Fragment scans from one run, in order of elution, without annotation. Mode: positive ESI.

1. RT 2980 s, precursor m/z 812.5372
{"peaks": [[184.0721, 100], [810.6048, 22], [809.5913, 21], [150.1271, 19], [808.5650, 15], [151.1267, 12], [146.9819, 10], [812.5421, 9], [783.5630, 9], [625.4980, 8], [810.5293, 7], [626.5862, 6], [804.5505, 6], [605.5406, 6], [185.0791, 5], [263.0674, 5], [601.5913, 5], [629.5404, 4], [746.4948, 4], [125.0043, 4], [752.5317, 4], [577.5071, 4], [770.3214, 4], [792.6802, 4], [529.3502, 4], [634.5024, 4], [757.5521, 4], [666.4809, 4]]}

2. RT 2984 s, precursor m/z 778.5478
{"peaks": [[146.9816, 100], [599.5007, 93], [184.0713, 84], [577.5132, 48], [725.5393, 40], [578.5261, 36], [723.4869, 32], [776.5775, 29], [724.4898, 27], [597.4982, 23], [774.6190, 21], [373.2061, 20], [186.0783, 20], [754.5217, 20], [185.0804, 19], [572.4831, 18], [600.5054, 18], [775.6392, 18], [147.9869, 17], [744.5538, 17], [749.4971, 17], [756.5333, 17], [666.4516, 16], [346.7025, 16], [601.5347, 16], [725.5804, 15], [752.5016, 15], [573.5039, 15]]}

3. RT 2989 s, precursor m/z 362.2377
{"peaks": [[362.2421, 100], [158.9781, 8], [226.9504, 5]]}

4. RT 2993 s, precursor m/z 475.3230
{"peaks": [[475.3264, 100], [473.3430, 11], [473.1004, 8], [459.2493, 7], [368.8726, 7], [473.1367, 5]]}

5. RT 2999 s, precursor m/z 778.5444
{"peaks": [[146.9815, 100], [184.0779, 53], [577.5214, 40], [599.5018, 39], [725.5401, 23], [600.4977, 21], [578.5142, 19], [774.6316, 19], [723.4884, 17], [726.5610, 16], [542.4847, 14], [666.4438, 12], [149.1275, 12], [623.5131, 12], [754.5422, 12], [752.5272, 11], [389.3039, 10], [305.2852, 10], [543.4795, 10], [761.5109, 10], [776.5283, 9], [123.1176, 9], [647.4669, 7], [747.5055, 7], [239.2315, 7], [727.5587, 7], [526.3151, 7], [756.5130, 7]]}

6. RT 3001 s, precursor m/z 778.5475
{"peaks": [[146.9811, 100], [184.0735, 36], [577.5167, 35], [599.5007, 29], [723.4904, 28], [778.5584, 22], [600.4928, 15], [754.5513, 14], [597.4697, 13], [575.4929, 13], [724.5188, 12], [441.2410, 11], [239.2421, 11], [755.5145, 10], [578.5284, 10], [725.5466, 9], [647.5181, 9], [726.5150, 9], [163.0124, 9], [725.6127, 9], [467.2530, 8], [724.4814, 8], [215.1363, 8], [389.3145, 7], [542.4866, 7], [776.5780, 7], [774.5610, 7], [761.6422, 7]]}

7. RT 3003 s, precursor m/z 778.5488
{"peaks": [[146.9827, 100], [184.0726, 42], [599.5038, 40], [577.5173, 32], [776.5444, 15], [724.4667, 13], [725.5519, 12], [754.5434, 12], [600.5004, 11], [723.4869, 11], [390.2800, 11], [756.5413, 11], [726.5875, 10], [542.4775, 9], [158.1303, 8], [95.1006, 8], [387.2629, 8], [467.2342, 8], [427.2226, 8], [776.0109, 8], [775.5928, 7], [239.2326, 7], [776.4484, 7], [125.0027, 6], [478.3139, 6], [545.4958, 6], [723.6265, 6], [163.0059, 5]]}

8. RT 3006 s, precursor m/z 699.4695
{"peaks": [[184.0745, 100], [339.2837, 11], [699.4744, 9], [566.8921, 6], [560.4968, 4], [697.6587, 4], [340.2794, 3], [364.2667, 3], [365.2576, 3], [185.0788, 3]]}

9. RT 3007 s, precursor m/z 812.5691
{"peaks": [[184.0723, 100], [150.1277, 38], [810.6032, 29], [809.5765, 29], [808.5743, 26], [146.9851, 17], [603.5295, 10], [725.5590, 10], [151.1340, 9], [806.5470, 9], [208.0031, 8], [743.5975, 8], [164.0017, 8], [749.5443, 7], [809.0083, 7], [186.0876, 7], [756.5013, 6], [757.4985, 6], [185.0663, 6], [559.4639, 6], [776.5968, 6], [631.4877, 5], [626.5113, 5], [754.5278, 5], [599.4847, 5], [604.5779, 4], [625.5309, 4]]}

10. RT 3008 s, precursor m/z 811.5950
{"peaks": [[184.0737, 100], [809.5904, 38], [808.5803, 35], [146.9828, 25], [150.1268, 24], [185.0773, 15], [625.4998, 14], [807.5733, 14], [809.8769, 13], [624.5133, 11], [89.9798, 9], [186.1256, 8], [136.0439, 7], [666.4802, 7], [186.0743, 7], [125.0002, 7], [151.1312, 6], [725.5576, 6], [627.5176, 6], [809.7287, 6], [793.5707, 6], [556.2919, 5], [604.5638, 5], [208.0009, 5], [777.6030, 5], [783.5965, 5]]}

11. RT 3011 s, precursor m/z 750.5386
{"peaks": [[146.9817, 100], [750.5462, 34], [549.4755, 26], [571.4740, 25], [569.4607, 24], [390.2784, 24], [387.2898, 23], [725.5560, 20], [709.3477, 18], [361.2851, 18], [570.5381, 16], [695.4603, 16], [184.0722, 16], [747.5994, 15], [709.3911, 15], [484.2766, 15], [748.5731, 14], [746.4942, 13], [550.5167, 13], [543.4990, 13], [748.5133, 13], [239.2353, 13], [364.2572, 13], [362.2782, 12], [365.2645, 11], [609.5220, 11], [441.2568, 11], [711.3691, 11]]}

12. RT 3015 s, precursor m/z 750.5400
{"peaks": [[146.9793, 100], [750.5465, 54], [549.4884, 43], [361.2740, 43], [184.0763, 37], [725.5515, 35], [571.4719, 34], [695.4613, 27], [390.2905, 25], [484.2782, 24], [547.4539, 24], [363.2867, 23], [203.1762, 23], [609.5367, 21], [362.2708, 21], [709.3749, 21], [747.9924, 21], [133.1078, 20], [746.6177, 18], [237.2271, 18], [570.5309, 18], [747.4761, 17], [569.4509, 16], [364.2719, 16], [748.6268, 15], [610.5293, 15], [590.2735, 14], [667.5157, 14]]}

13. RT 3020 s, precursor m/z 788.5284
{"peaks": [[184.0750, 100], [786.6099, 23], [542.4993, 22], [185.0755, 20], [785.5952, 19], [784.5781, 17], [786.5099, 16], [788.5378, 15], [725.5518, 13], [783.5684, 11], [146.9801, 10], [650.5184, 10], [726.5552, 10], [125.0019, 9], [754.5935, 9], [184.1106, 9], [752.5415, 9], [506.2618, 8], [169.1976, 8], [786.0374, 8], [647.5023, 8], [361.2837, 7], [782.5520, 7], [726.5945, 7], [649.4992, 6], [605.5414, 6], [606.5189, 6], [185.9914, 6]]}

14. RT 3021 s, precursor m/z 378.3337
{"peaks": [[378.3333, 100], [377.1969, 5]]}

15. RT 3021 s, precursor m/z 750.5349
{"peaks": [[146.9827, 100], [750.5355, 74], [571.4654, 31], [361.2698, 26], [542.5038, 23], [549.4860, 18], [185.0747, 17], [711.3868, 16], [550.5165, 16], [748.6294, 16], [365.2862, 15], [747.6408, 15], [117.0709, 15], [390.2713, 15], [184.0718, 14], [712.3991, 14], [478.3171, 13], [368.7444, 12], [389.8829, 12], [710.4002, 12], [711.3511, 12], [203.1838, 12], [746.6962, 12], [307.3005, 11], [747.6024, 11], [107.0850, 11], [97.0613, 11], [105.0707, 11]]}

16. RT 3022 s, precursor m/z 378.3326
{"peaks": [[378.3332, 100], [184.0773, 8], [335.1671, 6], [376.2615, 4]]}

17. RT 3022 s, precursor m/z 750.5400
{"peaks": [[146.9809, 100], [750.5327, 78], [184.0706, 65], [569.4402, 49], [390.2696, 44], [549.4979, 38], [571.4710, 38], [361.2673, 37], [330.2803, 36], [362.2743, 28], [709.3791, 27], [746.5637, 24], [747.6214, 23], [387.2820, 21], [710.3608, 21], [725.6783, 19], [748.5695, 18], [666.5122, 18], [711.3812, 18], [391.2852, 17], [125.0095, 17], [748.5310, 17], [542.4574, 17], [550.4943, 17], [147.0491, 16], [91.0594, 16], [484.2795, 16], [279.2751, 15]]}

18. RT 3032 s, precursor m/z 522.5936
{"peaks": [[522.5917, 100], [270.3111, 17], [271.3117, 9], [157.1021, 7], [389.1467, 5], [520.5703, 5], [270.2807, 5], [520.3585, 5]]}

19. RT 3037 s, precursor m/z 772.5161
{"peaks": [[184.0740, 100], [146.9788, 51], [772.5247, 31], [164.0082, 28], [769.5712, 24], [185.0805, 22], [770.5953, 16], [631.5181, 13], [628.5261, 12], [769.5082, 12], [770.6154, 12], [627.5225, 11], [443.2704, 11], [729.5024, 11], [609.5105, 10], [464.2209, 10], [768.6068, 9], [167.9976, 9], [760.5864, 9], [631.4800, 9], [770.5215, 9], [109.1025, 8], [754.5134, 8], [723.5014, 8], [577.4973, 8], [107.0831, 8], [184.1160, 8], [632.5087, 8]]}

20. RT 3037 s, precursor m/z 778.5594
{"peaks": [[146.9815, 100], [577.5085, 96], [599.4888, 81], [723.5003, 66], [184.0750, 59], [389.3022, 52], [776.5862, 48], [578.5151, 44], [600.4958, 39], [597.4964, 36], [775.5979, 34], [726.5211, 33], [774.5110, 31], [725.5529, 30], [775.9551, 28], [724.4900, 27], [778.5704, 24], [239.2412, 19], [542.4672, 19], [620.5013, 18], [625.5360, 18], [577.6284, 18]]}

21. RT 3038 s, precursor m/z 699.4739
{"peaks": [[184.0733, 100], [185.0786, 7], [339.2948, 4], [364.2617, 3], [264.2814, 3], [51.9969, 3], [123.8478, 3], [98.9828, 2], [124.9957, 2]]}

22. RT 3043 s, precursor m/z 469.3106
{"peaks": [[469.3166, 100], [466.3216, 3]]}

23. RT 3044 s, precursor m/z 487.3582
{"peaks": [[487.3620, 100], [484.2780, 8], [349.2139, 7]]}

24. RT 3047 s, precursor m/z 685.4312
{"peaks": [[685.4350, 100], [683.2576, 12], [186.1193, 10], [611.2141, 8], [656.2121, 8], [615.4979, 8]]}

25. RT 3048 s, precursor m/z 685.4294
{"peaks": [[685.4355, 100], [683.2260, 12], [339.8714, 7], [538.3376, 7], [683.4469, 7], [637.1970, 7], [317.2053, 6], [683.5201, 5]]}

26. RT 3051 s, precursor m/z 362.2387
{"peaks": [[362.2420, 100], [320.0448, 7], [342.1994, 7], [226.9479, 5], [158.9608, 5]]}

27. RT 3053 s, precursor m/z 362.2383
{"peaks": [[362.2413, 100], [150.1223, 10], [300.8716, 3], [158.9619, 3]]}

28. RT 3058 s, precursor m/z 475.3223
{"peaks": [[475.3248, 100], [137.0054, 10], [457.4021, 8], [135.0033, 5], [473.1142, 5]]}

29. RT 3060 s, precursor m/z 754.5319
{"peaks": [[754.5381, 100], [146.9818, 93], [184.0726, 60], [549.4918, 37], [571.4806, 36], [752.4991, 26], [752.5303, 24], [550.4867, 24], [695.4494, 20], [361.2766, 19], [751.5652, 19], [751.4949, 14], [547.4535, 13], [239.2394, 11], [725.5494, 11], [572.4705, 11], [696.4619, 10], [751.4579, 10], [121.0982, 10], [390.2824, 10], [185.0816, 10], [237.2057, 10], [220.2152, 10], [387.2934, 10], [363.2837, 9], [709.3797, 9], [712.3732, 9], [570.5026, 8]]}

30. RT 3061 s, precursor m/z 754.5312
{"peaks": [[146.9812, 100], [754.5319, 56], [184.0725, 35], [571.4667, 30], [549.4952, 26], [695.4572, 13], [752.5130, 13], [573.4988, 12], [711.3851, 11], [752.5331, 11], [572.4760, 10], [751.4797, 10], [751.9727, 9], [751.5524, 8], [550.4969, 8], [98.9844, 8], [185.0760, 7], [201.1642, 7], [361.2822, 6], [441.2225, 6], [439.2325, 6], [696.4561, 6], [725.5510, 6], [117.0758, 6], [610.5230, 6], [363.2852, 6], [498.2890, 6], [239.2411, 6]]}

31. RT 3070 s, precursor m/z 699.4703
{"peaks": [[184.0746, 100], [699.4765, 43], [696.4299, 9], [185.0759, 7], [696.6614, 6], [179.0527, 6], [697.2808, 5], [339.2862, 5], [430.9147, 5], [312.2454, 5], [325.2039, 4], [697.2464, 4], [697.1370, 4], [311.2551, 4], [697.5830, 4], [226.9504, 3], [561.5100, 3]]}

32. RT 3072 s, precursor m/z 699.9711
{"peaks": [[184.0747, 100], [699.9810, 21], [311.2532, 17], [253.1548, 9], [561.5399, 9], [305.8630, 9], [339.2739, 9], [696.9109, 8], [185.0834, 8], [696.6796, 6], [697.4606, 5]]}

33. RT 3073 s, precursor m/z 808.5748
{"peaks": [[184.0727, 100], [808.5807, 67], [150.1273, 44], [806.5602, 33], [146.9800, 22], [623.4975, 10], [624.4883, 10], [151.1270, 9], [782.5677, 8], [647.4991, 8], [625.5214, 7], [624.5759, 7], [626.5109, 7], [157.0655, 7], [743.6399, 7], [265.2614, 6], [121.1025, 6], [264.2921, 6], [599.5214, 5], [186.0854, 5], [624.5225, 5], [605.5797, 5], [603.5305, 5], [604.5231, 4], [747.4837, 4], [601.5226, 4], [805.5432, 4]]}

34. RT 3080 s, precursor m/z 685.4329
{"peaks": [[685.4333, 100], [683.3704, 8], [683.4278, 8], [258.1606, 7], [482.8182, 6], [681.5438, 5], [319.2222, 5]]}

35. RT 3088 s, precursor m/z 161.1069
{"peaks": [[161.1066, 100], [134.0996, 76], [149.1165, 48], [146.0824, 44], [135.1050, 34], [148.1095, 22], [99.1345, 16], [145.0787, 12], [121.0869, 11], [133.0778, 10]]}

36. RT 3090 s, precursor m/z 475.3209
{"peaks": [[475.3261, 100], [150.1250, 11], [111.0778, 7], [121.0114, 7], [473.3566, 6], [305.1388, 5]]}

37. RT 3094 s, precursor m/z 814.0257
{"peaks": [[150.1286, 100], [184.0721, 36], [151.1299, 12], [146.9805, 11], [810.5865, 10], [811.5944, 10], [811.6728, 10], [814.0272, 9], [757.4823, 9], [808.5937, 8], [757.5402, 7], [207.9952, 7], [812.4703, 6], [185.0838, 5], [759.5084, 5]]}

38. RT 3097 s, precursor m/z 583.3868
{"peaks": [[583.3909, 100], [581.3286, 17], [227.0083, 9], [184.9741, 8], [581.6087, 7], [397.2332, 7], [376.2148, 6], [580.6092, 5], [330.8896, 5]]}

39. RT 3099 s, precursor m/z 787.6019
{"peaks": [[184.0729, 100], [783.5428, 17], [146.9926, 14], [785.5956, 13], [783.5999, 12], [146.9772, 11], [754.6650, 8], [100.8964, 8], [579.5467, 8], [784.5920, 8], [749.4730, 7], [95.0857, 6], [415.2342, 6], [185.0802, 5], [578.5331, 5], [239.2413, 5]]}

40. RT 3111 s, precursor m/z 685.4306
{"peaks": [[685.4357, 100], [683.2413, 10], [659.4311, 6], [319.2163, 6], [660.4345, 5]]}

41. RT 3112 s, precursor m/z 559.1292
{"peaks": [[559.1339, 100], [557.3720, 5]]}

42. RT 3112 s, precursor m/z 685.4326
{"peaks": [[685.4296, 100], [683.2463, 10], [659.7485, 7], [656.2299, 6], [683.4237, 6], [682.5813, 5], [618.4943, 4]]}

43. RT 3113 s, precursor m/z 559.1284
{"peaks": [[559.1329, 100], [270.2819, 6], [557.4675, 6], [557.3392, 6], [146.0533, 4], [312.3009, 4], [177.9743, 4], [444.9208, 4], [330.8825, 3], [461.4648, 3]]}

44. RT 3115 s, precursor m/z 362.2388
{"peaks": [[362.2413, 100], [158.9718, 13], [226.9468, 12], [277.8775, 6], [240.0621, 4]]}

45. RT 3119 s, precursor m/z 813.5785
{"peaks": [[150.1271, 100], [184.0721, 36], [151.1293, 25], [810.5681, 13], [811.6036, 12], [809.5516, 7], [185.0759, 7], [809.5990, 7], [606.5610, 6], [136.1128, 6], [491.2844, 6], [135.1019, 6], [808.6104, 4], [605.5549, 4], [650.5229, 4], [782.5699, 4], [627.5345, 4], [146.9787, 4]]}

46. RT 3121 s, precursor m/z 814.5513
{"peaks": [[150.1269, 100], [184.0744, 22], [811.6154, 20], [135.1032, 15], [151.1310, 12], [811.6559, 11], [146.9803, 9], [812.6087, 9], [810.6487, 7], [810.6060, 7], [814.5512, 7], [479.2122, 7], [158.0979, 7], [474.9611, 7], [812.5558, 7], [185.0798, 6], [743.6418, 5], [627.5359, 5]]}

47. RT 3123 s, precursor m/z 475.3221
{"peaks": [[475.3269, 100], [407.2737, 8], [135.0093, 8], [270.9804, 6], [473.3032, 6]]}

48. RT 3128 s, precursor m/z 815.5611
{"peaks": [[150.1285, 100], [184.0725, 23], [151.1304, 19], [813.5440, 13], [812.5038, 12], [815.5528, 10], [783.5812, 9], [812.6325, 8], [337.7682, 7], [135.1012, 6], [813.6860, 6], [759.5200, 5], [751.5845, 5], [755.4542, 5], [808.5623, 5], [814.0279, 5], [351.2330, 5], [743.5984, 5]]}

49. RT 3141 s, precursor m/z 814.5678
{"peaks": [[150.1284, 100], [151.1330, 14], [184.0729, 13], [135.1058, 8], [185.0767, 6], [811.6498, 6], [812.7128, 6], [457.2466, 5], [812.6657, 5], [812.6012, 5], [110.0892, 4], [146.9788, 4], [133.9653, 4], [364.1748, 4], [810.6274, 4], [463.2248, 4], [136.1017, 4], [151.0822, 3], [811.6079, 3], [678.8871, 3]]}

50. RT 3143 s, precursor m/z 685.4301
{"peaks": [[685.4364, 100], [683.2355, 5], [374.2120, 5], [289.1140, 5], [683.4009, 4], [618.5015, 3]]}

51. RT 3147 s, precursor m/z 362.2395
{"peaks": [[362.2413, 100], [226.9512, 12], [158.9619, 8], [360.3201, 5]]}

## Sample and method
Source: Homo sapiens
MS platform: maXis
Study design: Metabolomics of human cystic fibrosis lung tissue samples analysed by mass spectrometry.
This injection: material: lung tissue; method: maXis instrument; clinical group: cystic fibrosis
Study: CysticFibrosis LungTissue
Tags: Cysticn Fibrosis, lung
